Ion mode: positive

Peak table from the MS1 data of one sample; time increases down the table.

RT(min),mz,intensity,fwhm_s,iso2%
13.01,892.559,3.6e1,7,-
13.01,273.091,2.5e1,8,-
13.01,789.432,2.3e1,4,-
13.01,812.475,1.7e1,6,-
13.01,678.479,1.7e1,4,-
13.02,588.376,5.9e1,6,-
13.02,902.484,4.1e1,3,-
13.03,622.383,4.3e1,6,-
13.03,182.970,3.9e1,9,-
13.03,303.692,3.9e1,6,-
13.03,467.218,3.1e1,2,-
13.03,667.405,1.7e1,4,-
13.04,335.266,7.4e1,11,-
13.04,693.467,6.9e1,13,-
13.04,271.091,5.6e1,7,-
13.04,588.368,5.5e1,4,-
13.04,927.442,4.6e1,7,-
13.04,184.996,4.1e1,4,-
13.04,223.994,2.6e1,5,-
13.04,551.443,2.2e1,4,-
13.04,101.074,1.6e1,12,-
13.05,464.223,7.2e1,12,-
13.05,901.487,6.9e1,10,-
13.05,694.461,4.3e1,9,-
13.05,900.491,2.6e1,12,-
13.05,634.447,2.2e1,5,-
13.05,898.510,2.1e1,5,-
13.05,145.957,1.9e1,6,-
13.06,660.373,6.1e1,7,-
13.06,165.991,2.3e1,3,-
13.06,364.340,1.6e1,4,-
13.06,929.458,2.9e1,7,-
13.06,928.458,2.5e1,6,-
13.06,903.485,2.2e1,7,-
13.07,829.476,2.3e1,6,-
13.07,429.312,1.9e1,4,-
13.08,158.971,3.4e1,5,-
13.08,463.725,2.1e1,7,-
13.09,1029.365,1.8e1,7,-
13.10,335.161,3.4e1,7,-
13.10,634.447,2.2e1,5,-
13.10,596.315,2.1e1,4,-
13.11,111.523,4.4e1,55,-
13.11,464.728,3.1e1,4,-
13.11,617.429,1.6e1,4,-
13.12,335.156,3.2e1,7,-
13.12,466.722,5.6e1,12,-
13.12,271.198,4.6e1,8,-
13.12,533.414,3.4e1,3,-
13.12,545.386,3.2e1,3,-
13.13,694.474,3.2e1,6,-
13.13,902.986,3.0e1,2,-
13.13,596.299,2.8e1,4,-
13.13,546.398,2.5e1,4,-
13.13,524.303,2.1e1,4,-
13.13,551.420,2.0e1,6,-
13.13,789.424,1.8e1,3,-
13.13,1009.385,1.6e1,6,-
13.14,902.487,5.8e1,5,-
13.14,353.272,5.3e1,6,-
13.14,855.505,2.7e1,5,-
13.14,333.161,1.7e1,8,-
13.15,340.367,4.2e1,14,-
13.16,829.455,1.8e1,3,-
13.16,140.961,1.6e1,2,-
13.17,115.969,3.0e1,33,-
13.17,261.231,2.3e1,3,-
13.17,243.893,2.2e1,12,-
13.19,145.959,1.7e1,4,-
13.20,165.991,2.3e1,8,-
13.22,143.964,4.4e1,14,-
13.23,284.915,1.6e1,8,-
13.24,113.969,3.3e1,15,-
13.24,158.968,3.2e1,12,-
13.25,141.965,4.8e1,5,-
13.27,263.246,1.8e1,4,-
13.28,417.248,5.5e1,8,-
13.28,112.520,2.7e1,67,-
13.28,313.913,1.6e1,8,-
13.30,113.018,3.4e1,32,-
13.30,545.394,2.3e1,7,-
13.30,154.975,2.2e1,3,-
13.31,243.891,2.5e1,23,-
13.31,145.959,1.7e1,4,-
13.33,417.254,5.8e1,5,-
13.34,491.173,2.6e1,12,-
13.35,184.989,5.9e1,4,-
13.35,182.969,4.1e1,14,-
13.35,435.260,3.5e1,7,-
13.35,154.967,1.6e1,4,-
13.36,261.227,5.1e1,6,-
13.36,545.382,2.3e1,4,-
13.36,284.920,1.8e1,4,-
13.36,142.993,1.7e1,10,-
13.39,223.993,2.4e1,8,-
13.40,510.299,2.1e1,3,-
13.40,409.199,2.0e1,3,-
13.41,774.508,1.8e1,6,-
13.45,141.989,3.0e1,6,-
13.47,492.284,4.6e1,8,-
13.47,510.292,3.4e1,3,-
13.49,524.380,2.9e1,6,-
13.49,291.610,1.6e1,3,-
13.50,483.274,4.6e1,5,-
13.50,466.269,4.3e1,3,-
13.50,113.967,3.4e1,31,-
13.50,101.075,1.9e1,12,-
13.50,115.970,3.4e1,5,-
13.50,565.215,3.3e1,6,-
13.51,270.100,3.5e1,8,-
13.51,448.267,3.4e1,6,-
13.51,145.957,2.4e1,28,-
13.51,304.977,1.9e1,6,-
13.52,182.970,5.3e1,26,-
13.52,565.209,2.9e1,4,-
13.52,300.985,2.1e1,10,-
13.52,563.208,1.7e1,3,-
13.52,464.718,1.6e1,8,-
13.53,483.284,5.5e1,4,-
13.53,140.999,3.0e1,10,-
13.53,223.996,2.5e1,7,-
13.53,313.272,2.1e1,6,-
13.54,505.255,6.6e1,11,-
13.54,531.271,3.1e1,8,-
13.55,893.498,2.8e1,8,-
13.55,271.096,2.0e1,4,-
13.55,443.340,2.0e1,13,-
13.55,991.555,1.8e1,8,-
13.56,888.535,3.6e1,11,-
13.56,617.422,3.3e1,6,-
13.56,271.099,1.7e1,6,-
13.56,505.263,6.1e1,12,-
13.56,633.420,3.6e1,5,-
13.56,537.195,3.3e1,9,-
13.56,578.206,2.2e1,11,-
13.57,615.416,1.9e1,6,-
13.58,529.391,5.1e1,11,-
13.58,600.423,3.4e1,5,-
13.58,270.103,3.2e1,6,-
13.58,537.205,3.1e1,8,-
13.58,336.331,2.3e1,8,-
13.58,339.296,1.6e1,4,-
13.59,540.196,3.0e1,7,-
13.60,634.421,2.4e1,4,-
13.61,165.990,1.9e1,7,-
13.61,186.981,4.3e1,4,-
13.65,534.294,1.8e1,8,-
13.65,448.261,1.6e1,3,-
13.66,473.262,2.8e1,5,-
13.67,158.969,2.4e1,4,-
13.67,138.983,1.9e1,3,-
13.68,101.073,1.6e1,3,-
13.69,141.963,3.5e1,4,-
13.70,143.964,5.5e1,18,-
13.71,418.260,3.0e1,10,-
13.71,704.484,1.8e1,3,-
13.72,158.965,2.5e1,7,-
13.72,333.139,2.1e1,5,-
13.72,101.076,1.6e1,4,-
13.72,435.258,2.1e1,12,-
13.73,141.986,3.3e1,4,-
13.74,140.963,2.0e1,3,-
13.75,337.282,6.7e1,6,-
13.75,482.326,2.4e1,5,-
13.75,142.994,2.3e1,9,-
13.76,545.383,3.2e1,4,-
13.77,263.242,3.4e1,10,-
13.77,465.277,1.9e1,3,-
13.78,241.893,2.8e1,7,-
13.78,491.176,2.7e1,6,-
13.78,435.268,2.1e1,8,-
13.78,747.434,1.8e1,2,-
13.80,563.406,3.1e1,3,-
13.80,101.511,1.6e1,6,-
13.81,101.075,2.4e1,3,-
13.81,468.395,1.7e1,2,-
13.82,337.279,5.2e1,14,-
13.82,280.266,3.3e1,4,-
13.83,545.394,3.7e1,4,-
13.83,100.013,2.2e1,13,-
13.83,311.263,2.0e1,7,-
13.83,117.964,1.8e1,21,-
13.83,141.989,3.5e1,19,-
13.83,263.245,3.5e1,4,-
13.83,165.991,2.8e1,5,-
13.83,746.562,2.0e1,6,-
13.84,616.415,1.7e1,7,-
13.85,223.995,2.7e1,12,-
13.88,186.983,3.0e1,4,-
13.88,137.967,1.6e1,11,-
13.89,243.893,3.2e1,4,-
13.89,141.958,2.9e1,8,-
13.89,457.242,2.4e1,2,-
13.90,182.969,4.8e1,12,-
13.90,112.522,2.9e1,4,-
13.91,241.890,2.6e1,4,-
13.91,101.073,1.7e1,4,-
13.92,115.969,3.5e1,56,-
13.92,435.261,1.6e1,4,-
13.93,154.973,2.0e1,10,-
13.96,184.993,6.6e1,4,-
13.96,158.967,2.1e1,4,-
13.97,508.345,2.3e1,6,-
13.97,533.422,1.7e1,6,-
13.98,100.013,2.2e1,14,-
13.99,383.257,2.2e1,6,-
14.00,672.440,1.8e1,7,-
14.00,466.239,1.7e1,4,-
14.00,417.250,6.1e1,6,-
14.00,550.395,3.7e1,5,-
14.00,317.214,2.5e1,5,-
14.00,491.170,1.7e1,5,-
14.01,615.411,5.6e1,6,-
14.01,381.252,2.5e1,4,-
14.02,101.069,1.8e1,5,-
14.03,243.891,3.8e1,8,-
14.03,165.993,2.8e1,13,-
14.03,245.888,1.7e1,8,-
14.06,140.999,4.4e1,32,-
14.06,264.246,1.8e1,4,-
14.06,790.596,1.6e1,4,-
14.07,143.965,5.7e1,15,-
14.07,113.968,2.6e1,22,-
14.07,245.228,2.5e1,6,-
14.07,241.891,2.5e1,7,-
14.08,182.971,4.4e1,6,-
14.09,263.243,6.8e1,6,-
14.10,355.289,3.4e1,5,-
14.10,145.960,1.8e1,6,-
14.10,435.270,1.7e1,3,-
14.10,616.429,2.9e1,3,-
14.12,141.964,3.2e1,8,-
14.12,140.996,2.6e1,3,-
14.12,615.406,2.3e1,4,-
14.12,418.261,2.0e1,3,-
14.13,195.139,1.9e1,3,-
14.14,332.151,5.6e1,6,-
14.14,339.159,3.3e1,5,-
14.14,243.213,3.1e1,6,-
14.14,374.308,2.7e1,3,-
14.14,284.913,2.1e1,9,-
14.14,746.557,1.8e1,4,-
14.14,809.372,1.6e1,6,-
14.15,610.376,5.7e1,2,-
14.15,339.152,2.5e1,4,-
14.15,101.073,2.2e1,11,-
14.15,109.106,2.2e1,6,-
14.16,452.391,2.5e1,4,-
14.16,702.546,2.3e1,6,-
14.16,320.270,1.9e1,4,-
14.16,374.157,1.8e1,3,-
14.16,435.087,1.6e1,5,-
14.16,618.443,3.2e1,4,-
14.16,223.176,1.9e1,5,-
14.16,123.119,1.6e1,6,-
14.17,261.226,6.8e1,6,-
14.17,570.469,1.7e1,7,-
14.19,142.991,1.8e1,5,-
14.20,269.086,4.9e1,4,-
14.20,849.322,2.2e1,4,-
14.20,803.368,2.1e1,3,71
14.20,871.308,1.7e1,6,-
14.20,526.427,1.5e1,4,-
14.21,852.396,2.7e1,3,-
14.21,179.149,1.9e1,5,-
14.21,273.085,6.4e1,4,-
14.21,534.416,5.3e1,8,-
14.21,1452.416,3.4e1,6,-
14.21,487.357,3.2e1,8,-
14.21,726.908,2.2e1,7,-
14.21,382.700,2.1e1,8,-
14.21,457.373,2.0e1,3,-
14.21,800.540,1.6e1,5,-
14.22,736.460,7.2e1,5,-
14.22,1094.162,6.2e1,7,-
14.22,1438.958,5.5e1,7,-
14.22,513.395,5.3e1,4,-
14.22,649.415,5.0e1,4,-
14.22,505.361,4.9e1,6,-
14.22,737.928,4.4e1,6,-
14.22,425.293,4.2e1,7,-
14.22,651.416,3.2e1,3,-
14.22,735.912,3.2e1,4,-
14.22,809.367,2.5e1,5,-
14.22,706.391,2.3e1,6,-
14.22,1082.626,2.2e1,4,-
14.22,676.441,1.9e1,3,-
14.23,667.403,7.3e1,6,-
14.23,269.091,5.8e1,7,-
14.23,726.415,4.5e1,4,-
14.23,1805.619,3.2e1,3,-
14.23,143.966,2.9e1,4,-
14.23,1449.416,2.4e1,4,-
14.23,1093.174,2.4e1,4,-
14.23,1475.858,2.3e1,7,-
14.23,1807.123,2.2e1,5,-
14.24,812.551,6.8e1,7,-
14.24,769.394,6.5e1,8,-
14.24,1449.898,5.6e1,5,-
14.24,760.393,4.1e1,5,-
14.24,867.320,3.7e1,8,-
14.24,1252.645,2.5e1,4,-
14.24,223.995,2.5e1,6,-
14.24,810.394,2.4e1,7,-
14.24,1123.627,2.3e1,4,-
14.24,873.533,1.9e1,5,-
14.24,743.931,1.9e1,6,-
14.24,571.243,1.6e1,5,-
14.25,766.398,6.9e1,9,-
14.25,798.545,6.5e1,7,-
14.25,627.355,6.4e1,7,-
14.25,1097.658,6.1e1,4,-
14.25,513.401,5.8e1,4,-
14.25,754.502,5.1e1,7,-
14.25,253.184,4.3e1,5,-
14.25,587.355,3.4e1,3,-
14.25,1122.626,1.8e1,3,-
14.26,1477.859,4.7e1,8,70
14.26,1145.720,3.3e1,7,-
14.26,434.261,2.6e1,4,-
14.26,716.457,2.6e1,6,-
14.26,771.391,2.4e1,8,-
14.26,1448.889,2.2e1,3,-
14.26,701.374,2.1e1,3,-
14.27,1421.945,4.2e1,7,-
14.27,650.423,3.8e1,5,-
14.27,352.324,3.3e1,4,-
14.27,759.544,2.5e1,5,-
14.27,571.258,1.6e1,4,-
14.27,272.202,5.8e1,5,-
14.27,269.182,4.5e1,6,-
14.27,254.091,3.3e1,5,-
14.27,1195.765,2.9e1,7,-
14.27,624.832,2.5e1,5,-
14.27,1579.804,2.5e1,6,-
14.27,1961.126,2.1e1,4,-
14.28,816.407,4.0e1,5,-
14.28,1247.665,3.2e1,4,-
14.28,631.398,3.1e1,3,-
14.28,1215.711,2.4e1,4,-
14.29,574.395,4.0e1,5,-
14.29,632.416,3.0e1,5,-
14.29,852.405,2.0e1,6,-
14.29,778.531,1.9e1,5,-
14.30,597.399,6.0e1,4,-
14.30,582.414,5.2e1,3,-
14.30,562.834,4.3e1,3,-
14.30,654.427,3.4e1,3,-
14.30,181.128,3.4e1,4,-
14.30,365.251,3.3e1,3,-
14.30,585.428,3.1e1,3,-
14.30,223.999,3.0e1,5,-
14.30,645.434,2.6e1,5,-
14.30,343.235,2.1e1,5,-
14.30,507.176,1.9e1,7,-
14.30,640.432,1.9e1,4,-
14.30,564.393,1.9e1,4,-
14.31,317.214,4.3e1,8,-
14.31,624.326,4.0e1,7,-
14.31,167.108,3.9e1,2,-
14.32,598.409,5.1e1,4,-
14.32,679.422,1.9e1,5,-
14.32,395.261,1.8e1,5,-
14.32,182.968,4.2e1,12,-
14.32,141.985,3.3e1,7,-
14.32,895.462,3.1e1,3,-
14.32,233.160,2.8e1,4,-
14.32,631.411,2.8e1,4,-
14.32,653.291,1.7e1,5,-
14.33,573.400,7.2e1,7,-
14.33,417.250,4.7e1,8,-
14.33,526.437,2.0e1,7,-
14.33,575.409,1.6e1,5,-
14.34,115.969,2.5e1,25,-
14.34,662.436,1.8e1,4,-
14.34,381.250,1.8e1,5,-
14.36,778.545,2.0e1,7,-
14.37,312.269,6.3e1,6,-
14.37,502.733,1.6e1,3,-
14.38,271.601,2.9e1,9,-
14.38,186.982,3.6e1,4,-
14.38,165.994,2.1e1,13,-
14.39,113.967,2.4e1,8,-
14.39,512.726,1.7e1,3,-
14.40,290.613,7.3e1,11,-
14.40,291.613,3.3e1,10,-
14.40,272.097,2.0e1,14,-
14.40,501.228,1.7e1,6,-
14.41,536.188,4.8e1,10,-
14.41,506.261,4.6e1,7,-
14.41,243.887,2.5e1,10,-
14.41,417.245,2.4e1,4,-
14.42,223.995,3.1e1,14,-
14.42,503.225,3.1e1,13,-
14.42,145.958,1.9e1,5,-
14.42,1503.731,1.8e1,6,-
14.42,443.336,1.7e1,5,-
14.43,449.264,6.6e1,18,-
14.43,511.734,3.7e1,10,-
14.43,521.240,2.2e1,6,-
